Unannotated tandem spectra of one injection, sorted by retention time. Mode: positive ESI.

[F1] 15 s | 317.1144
{98.974; 8 / 128.953; 3 / 214.950; 5 / 215.945; 2 / 216.945; 9 / 256.960; 66 / 257.964; 6 / 258.249; 2 / 282.244; 6 / 298.948; 8 / 300.215; 2 / 317.111; 100}

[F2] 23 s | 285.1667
{59.062; 2 / 100.038; 2 / 104.990; 3 / 116.956; 2 / 120.965; 8 / 120.985; 3 / 135.000; 13 / 142.084; 4 / 155.028; 16 / 173.040; 3 / 201.120; 2 / 202.966; 18 / 203.025; 5 / 203.062; 10 / 203.098; 3 / 225.020; 3 / 229.099; 11 / 285.163; 100}

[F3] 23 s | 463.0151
{135.002; 53 / 186.998; 5 / 217.007; 7 / 217.082; 7 / 268.997; 9 / 299.009; 100 / 381.087; 6 / 463.014; 46}

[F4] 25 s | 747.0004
{186.998; 10 / 254.984; 15 / 268.998; 43 / 351.000; 12 / 418.988; 15 / 433.002; 41 / 500.984; 16 / 501.004; 12 / 515.007; 30 / 582.994; 49 / 597.014; 14 / 624.980; 16 / 626.948; 8 / 665.000; 7 / 684.973; 12 / 686.977; 14 / 687.009; 7 / 747.003; 100}

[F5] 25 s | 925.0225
{269.003; 10 / 433.001; 25 / 433.017; 5 / 515.006; 34 / 515.031; 10 / 596.995; 16 / 597.022; 6 / 679.009; 28 / 761.028; 41 / 804.934; 11 / 828.940; 6 / 842.961; 11 / 843.009; 14 / 855.894; 6 / 864.925; 16 / 864.973; 9 / 904.974; 5 / 925.017; 100}

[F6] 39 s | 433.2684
{107.086; 3 / 119.086; 47 / 120.089; 28 / 135.081; 21 / 136.084; 12 / 281.139; 7 / 282.143; 11 / 398.203; 3 / 415.212; 3 / 416.215; 100}

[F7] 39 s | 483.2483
{69.047; 21 / 97.078; 1 / 119.085; 10 / 135.080; 3 / 281.134; 2 / 281.150; 1 / 397.195; 1 / 415.210; 25 / 483.247; 100}

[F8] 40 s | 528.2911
{88.115; 4 / 114.069; 4 / 119.086; 31 / 135.080; 9 / 281.139; 8 / 397.207; 4 / 415.213; 100 / 468.137; 5}

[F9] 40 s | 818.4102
{119.086; 9 / 281.138; 5 / 387.177; 30 / 404.208; 16 / 415.211; 100 / 432.237; 62 / 818.406; 45}

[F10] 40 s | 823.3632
{409.161; 26 / 437.194; 100 / 823.366; 39}

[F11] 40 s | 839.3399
{425.135; 25 / 453.165; 100 / 839.334; 22}

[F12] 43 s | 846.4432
{119.086; 8 / 281.138; 5 / 415.211; 100 / 432.237; 56 / 846.440; 40}

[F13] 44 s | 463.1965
{59.062; 19 / 119.087; 2 / 120.088; 2 / 136.080; 1 / 298.943; 1 / 298.960; 2 / 301.141; 3 / 341.019; 1 / 342.010; 1 / 342.034; 2 / 380.949; 2 / 418.228; 1 / 428.212; 1 / 430.089; 3 / 446.119; 7 / 446.216; 2 / 463.197; 100}

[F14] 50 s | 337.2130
{59.063; 100 / 279.094; 4 / 337.212; 61}

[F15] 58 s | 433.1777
{119.085; 41 / 120.088; 15 / 135.083; 11 / 136.082; 5 / 261.966; 5 / 282.142; 11 / 310.885; 3 / 351.136; 16 / 388.182; 6 / 392.161; 5 / 415.196; 3 / 416.214; 100 / 416.267; 5 / 433.184; 36}

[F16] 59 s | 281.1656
{121.028; 3 / 122.030; 4 / 149.023; 60 / 150.026; 82 / 151.028; 100 / 206.088; 8 / 207.092; 20 / 281.166; 32}

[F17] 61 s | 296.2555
{121.028; 3 / 149.023; 100 / 205.085; 17 / 279.159; 18 / 296.256; 5}

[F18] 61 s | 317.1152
{71.059; 4 / 98.974; 9 / 128.948; 3 / 128.958; 4 / 214.957; 7 / 225.176; 4 / 239.130; 6 / 243.208; 4 / 256.941; 3 / 256.966; 65 / 257.173; 4 / 257.192; 6 / 257.971; 6 / 281.259; 6 / 298.945; 26 / 300.189; 6 / 300.260; 11 / 317.114; 100}

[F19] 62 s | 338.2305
{59.063; 100 / 60.066; 19 / 60.083; 14 / 123.077; 3 / 133.092; 3 / 148.897; 3 / 149.023; 5 / 180.973; 5 / 219.016; 4 / 256.967; 10 / 279.164; 5 / 280.085; 3 / 296.959; 9 / 321.262; 25}

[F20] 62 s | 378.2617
{83.087; 5 / 100.113; 87 / 214.963; 5 / 251.235; 4 / 255.987; 5 / 256.967; 12 / 257.972; 6 / 262.050; 5 / 274.882; 7 / 279.097; 8 / 284.983; 7 / 296.258; 28 / 297.005; 4 / 343.223; 7 / 343.279; 6 / 343.291; 13 / 361.228; 5 / 378.262; 100}

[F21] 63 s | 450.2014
{59.064; 5 / 119.085; 40 / 135.079; 5 / 433.180; 100 / 450.204; 20}

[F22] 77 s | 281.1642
{121.029; 4 / 122.033; 3 / 123.033; 3 / 149.023; 61 / 150.027; 84 / 151.028; 100 / 205.083; 3 / 206.087; 11 / 207.093; 19 / 281.164; 25}

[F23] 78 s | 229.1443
{55.058; 11 / 55.065; 8 / 59.062; 8 / 95.088; 5 / 187.151; 74 / 229.142; 100}

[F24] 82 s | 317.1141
{59.063; 5 / 98.975; 6 / 128.955; 3 / 196.948; 3 / 210.995; 3 / 214.956; 4 / 216.945; 3 / 216.960; 3 / 256.964; 58 / 257.965; 4 / 258.245; 6 / 258.935; 3 / 274.969; 4 / 275.991; 3 / 282.248; 6 / 298.956; 7 / 300.132; 3 / 317.116; 100}

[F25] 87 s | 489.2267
{105.071; 23 / 119.041; 1 / 119.052; 2 / 204.933; 2 / 233.108; 2 / 249.108; 3 / 260.149; 2 / 301.143; 6 / 304.888; 2 / 369.165; 8 / 369.188; 2 / 383.156; 2 / 420.975; 2 / 426.854; 1 / 426.905; 2 / 427.191; 2 / 444.817; 2 / 489.225; 100}

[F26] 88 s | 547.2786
{59.063; 12 / 89.060; 1 / 119.085; 1 / 133.085; 1 / 177.113; 1 / 247.199; 1 / 248.208; 1 / 292.241; 1 / 336.264; 1 / 403.232; 1 / 404.236; 2 / 408.185; 1 / 484.992; 1 / 486.904; 1 / 503.000; 1 / 530.265; 2 / 530.375; 12 / 547.279; 100}

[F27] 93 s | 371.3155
{59.063; 49 / 88.112; 4 / 129.055; 15 / 147.064; 4 / 164.953; 4 / 166.952; 27 / 227.124; 5 / 228.131; 6 / 266.981; 9 / 268.263; 8 / 268.978; 100 / 353.318; 4 / 354.210; 4 / 354.278; 3 / 354.363; 7 / 355.072; 3 / 355.112; 18}

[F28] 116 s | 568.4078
{184.073; 13 / 492.345; 8 / 510.354; 100 / 568.407; 14}

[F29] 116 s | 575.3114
{59.064; 7 / 149.023; 9 / 150.026; 3 / 205.087; 6 / 206.090; 3 / 279.160; 17 / 280.161; 16 / 297.195; 1 / 451.210; 1 / 452.217; 1 / 517.380; 1 / 532.325; 1 / 532.349; 1 / 533.345; 1 / 575.313; 100}

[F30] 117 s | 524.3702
{104.108; 2 / 139.016; 1 / 198.090; 22 / 327.294; 1 / 413.263; 1 / 457.288; 2 / 473.252; 2 / 473.268; 1 / 473.288; 1 / 516.365; 10 / 517.365; 2 / 524.368; 100}

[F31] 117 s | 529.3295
{104.109; 7 / 162.947; 2 / 184.078; 1 / 240.097; 2 / 286.942; 1 / 309.203; 1 / 316.948; 2 / 327.291; 2 / 328.285; 1 / 433.263; 1 / 445.208; 4 / 489.220; 2 / 492.273; 2 / 492.351; 11 / 493.357; 1 / 499.787; 3 / 500.282; 2 / 529.327; 100}

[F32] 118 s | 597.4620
{184.073; 13 / 492.337; 4 / 510.356; 100 / 537.367; 6}

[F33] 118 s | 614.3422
{104.107; 4 / 451.220; 23 / 473.262; 35 / 532.337; 100 / 554.314; 14 / 614.335; 96}

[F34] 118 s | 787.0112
{473.264; 18 / 532.337; 100 / 533.339; 8 / 787.010; 21}

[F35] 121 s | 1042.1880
{473.263; 22 / 474.265; 9 / 532.336; 100 / 533.338; 60 / 1039.357; 5 / 1042.179; 70}

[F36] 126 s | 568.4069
{184.073; 14 / 492.346; 6 / 510.355; 100 / 568.399; 29}

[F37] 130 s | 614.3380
{104.109; 3 / 302.146; 5 / 335.127; 9 / 336.128; 15 / 451.222; 24 / 473.263; 34 / 489.059; 3 / 532.339; 92 / 554.316; 14 / 597.434; 5 / 614.340; 100}

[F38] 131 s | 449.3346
{59.063; 100}

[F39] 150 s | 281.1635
{121.028; 3 / 122.035; 4 / 123.034; 3 / 149.023; 58 / 150.025; 86 / 151.028; 100 / 205.084; 5 / 206.089; 12 / 207.089; 23 / 281.164; 24}

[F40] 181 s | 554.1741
{207.032; 7 / 223.063; 22 / 266.999; 14 / 281.051; 17 / 297.082; 5 / 355.070; 59 / 371.101; 100 / 519.140; 5 / 537.149; 10 / 554.175; 31}

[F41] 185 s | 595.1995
{59.063; 17 / 128.956; 1 / 256.960; 1 / 301.145; 2 / 302.142; 1 / 317.116; 21 / 317.198; 2 / 428.893; 1 / 488.053; 2 / 488.875; 1 / 532.881; 1 / 532.962; 2 / 535.113; 1 / 535.128; 1 / 535.272; 1 / 595.201; 100}

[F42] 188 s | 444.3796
{59.063; 29 / 88.110; 2 / 139.111; 2 / 185.117; 10 / 301.134; 2 / 302.136; 2 / 309.212; 4 / 310.215; 9 / 324.231; 2 / 384.247; 1 / 386.316; 3 / 409.285; 4 / 427.243; 1 / 427.374; 17 / 444.380; 100}

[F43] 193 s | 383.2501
{301.140; 100 / 309.209; 15 / 383.253; 40}

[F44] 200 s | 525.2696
{213.001; 5 / 301.127; 3 / 367.291; 3 / 391.213; 16 / 465.250; 100 / 525.274; 43}

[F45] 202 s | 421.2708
{59.063; 2 / 113.000; 15 / 143.118; 7 / 143.154; 5 / 149.024; 2 / 169.026; 64 / 257.004; 4 / 301.143; 3 / 326.040; 7 / 338.972; 6 / 358.895; 3 / 361.155; 6 / 421.271; 100}

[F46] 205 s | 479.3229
{59.063; 11 / 88.113; 100 / 89.116; 23 / 479.326; 30}

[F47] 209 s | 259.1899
{54.988; 7 / 59.062; 12 / 88.114; 5 / 98.976; 72 / 128.953; 8 / 129.058; 6 / 139.998; 4 / 158.011; 100 / 158.992; 29 / 180.972; 5 / 180.985; 5 / 241.161; 6 / 242.179; 11 / 242.214; 11}

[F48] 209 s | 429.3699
{59.062; 67 / 88.112; 3 / 429.373; 100}

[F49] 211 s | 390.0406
{101.063; 7 / 111.050; 8 / 112.048; 9 / 113.055; 6 / 129.055; 26 / 130.058; 14 / 131.057; 13 / 147.060; 10 / 148.069; 14 / 261.198; 14 / 281.248; 6 / 349.053; 10 / 355.232; 8 / 355.280; 10 / 373.106; 12 / 373.192; 7 / 373.254; 17 / 373.319; 100}

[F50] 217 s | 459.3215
{69.047; 50 / 88.113; 17 / 89.117; 6 / 149.025; 4 / 153.015; 3 / 301.141; 82 / 316.190; 4 / 391.283; 5 / 398.901; 3 / 442.307; 6 / 442.326; 5 / 459.325; 100}

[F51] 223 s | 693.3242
{301.141; 18 / 302.144; 19 / 303.147; 8 / 413.264; 30 / 414.269; 55 / 415.272; 49 / 693.323; 100}

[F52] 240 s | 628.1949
{207.032; 4 / 223.063; 22 / 241.075; 3 / 266.999; 14 / 281.051; 15 / 297.082; 7 / 341.017; 14 / 355.069; 82 / 371.100; 100 / 429.088; 14 / 445.120; 27 / 593.159; 8 / 611.172; 6 / 628.194; 82}

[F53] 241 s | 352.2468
{74.098; 100 / 279.094; 7 / 352.249; 61}

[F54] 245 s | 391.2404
{71.087; 3 / 113.133; 3 / 149.023; 100 / 167.034; 16 / 261.148; 3 / 279.159; 10}

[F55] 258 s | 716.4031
{119.086; 12 / 285.166; 4 / 326.340; 4 / 413.215; 3 / 417.233; 3 / 431.224; 14 / 497.199; 3 / 539.280; 5 / 563.284; 10 / 565.300; 36 / 699.373; 80 / 699.513; 3 / 716.399; 100}

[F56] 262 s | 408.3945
{71.087; 3 / 113.133; 3 / 149.023; 100 / 167.034; 16 / 261.148; 4 / 279.159; 12 / 391.284; 62}

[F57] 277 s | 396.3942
{59.063; 98 / 295.197; 4 / 396.394; 100}

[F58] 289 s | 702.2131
{207.032; 2 / 223.064; 9 / 266.999; 6 / 281.051; 10 / 297.082; 7 / 315.093; 2 / 341.018; 16 / 355.069; 40 / 371.100; 42 / 429.088; 29 / 445.119; 31 / 463.129; 1 / 503.104; 2 / 519.139; 3 / 651.141; 2 / 667.176; 10 / 685.187; 2 / 702.209; 100}

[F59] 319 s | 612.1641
{207.032; 9 / 223.063; 22 / 266.998; 5 / 281.051; 90 / 297.083; 58 / 299.062; 11 / 355.069; 72 / 371.099; 5 / 373.083; 7 / 487.053; 6 / 595.139; 27 / 612.166; 100}

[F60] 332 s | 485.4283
{59.063; 28 / 173.079; 1 / 265.271; 2 / 266.280; 1 / 267.277; 2 / 301.143; 2 / 384.323; 1 / 384.350; 1 / 441.854; 1 / 467.456; 3 / 468.330; 1 / 468.385; 1 / 468.444; 1 / 485.432; 100}

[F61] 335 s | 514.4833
{88.113; 53 / 301.133; 8 / 304.928; 2 / 350.898; 2 / 376.823; 3 / 413.261; 48 / 441.292; 2 / 452.933; 4 / 455.328; 4 / 456.352; 2 / 465.367; 3 / 497.444; 2 / 514.486; 100}

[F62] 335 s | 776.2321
{207.030; 1 / 223.064; 5 / 266.998; 4 / 281.051; 11 / 297.082; 5 / 341.017; 10 / 355.068; 27 / 371.100; 34 / 389.109; 2 / 415.040; 2 / 429.087; 16 / 445.118; 17 / 503.108; 12 / 519.140; 4 / 741.195; 13 / 776.232; 100}

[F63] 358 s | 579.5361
{301.141; 100 / 579.530; 46}

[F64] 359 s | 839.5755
{579.533; 100 / 822.547; 14 / 839.574; 22}

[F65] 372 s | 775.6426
{184.073; 21 / 717.588; 100 / 775.641; 18}

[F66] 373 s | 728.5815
{184.074; 28 / 556.502; 18 / 680.496; 29 / 681.497; 4 / 717.587; 100 / 718.587; 15 / 728.575; 13}

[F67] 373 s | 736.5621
{264.267; 1 / 294.279; 1 / 469.810; 2 / 516.510; 6 / 517.490; 1 / 517.524; 1 / 534.523; 7 / 535.537; 2 / 645.022; 1 / 696.468; 2 / 707.030; 7 / 707.518; 2 / 734.221; 1 / 734.718; 1 / 736.560; 100}

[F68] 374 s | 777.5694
{184.072; 15 / 185.076; 4 / 718.591; 14 / 719.593; 100 / 739.570; 4 / 777.560; 8}

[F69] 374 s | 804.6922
{184.074; 14 / 413.267; 5 / 414.266; 5 / 717.586; 100 / 804.686; 8}

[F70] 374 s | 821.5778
{556.506; 9 / 680.497; 21 / 739.570; 100 / 821.570; 89}

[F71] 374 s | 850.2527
{221.084; 1 / 223.065; 3 / 266.999; 2 / 281.052; 5 / 297.081; 3 / 341.019; 6 / 355.069; 30 / 371.101; 26 / 429.088; 11 / 445.120; 16 / 503.105; 4 / 519.140; 3 / 577.125; 2 / 739.573; 1 / 815.211; 10 / 850.249; 100}

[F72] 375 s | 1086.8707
{184.072; 8 / 680.497; 7 / 717.587; 100 / 718.595; 14 / 739.568; 55 / 740.570; 10 / 1086.872; 34}

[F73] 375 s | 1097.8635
{556.505; 4 / 680.497; 14 / 739.571; 100 / 740.573; 17 / 1097.861; 68}

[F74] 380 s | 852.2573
{281.052; 3 / 341.018; 4 / 355.070; 11 / 356.073; 4 / 357.068; 7 / 371.100; 10 / 372.098; 6 / 373.097; 7 / 429.095; 3 / 431.081; 4 / 445.114; 2 / 446.130; 3 / 447.119; 5 / 739.576; 5 / 740.583; 3 / 792.518; 8 / 817.208; 11 / 852.247; 100}

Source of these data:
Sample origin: Mus musculus
Material: lipid standards
Run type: standard
Strain: C57BL/6
Title: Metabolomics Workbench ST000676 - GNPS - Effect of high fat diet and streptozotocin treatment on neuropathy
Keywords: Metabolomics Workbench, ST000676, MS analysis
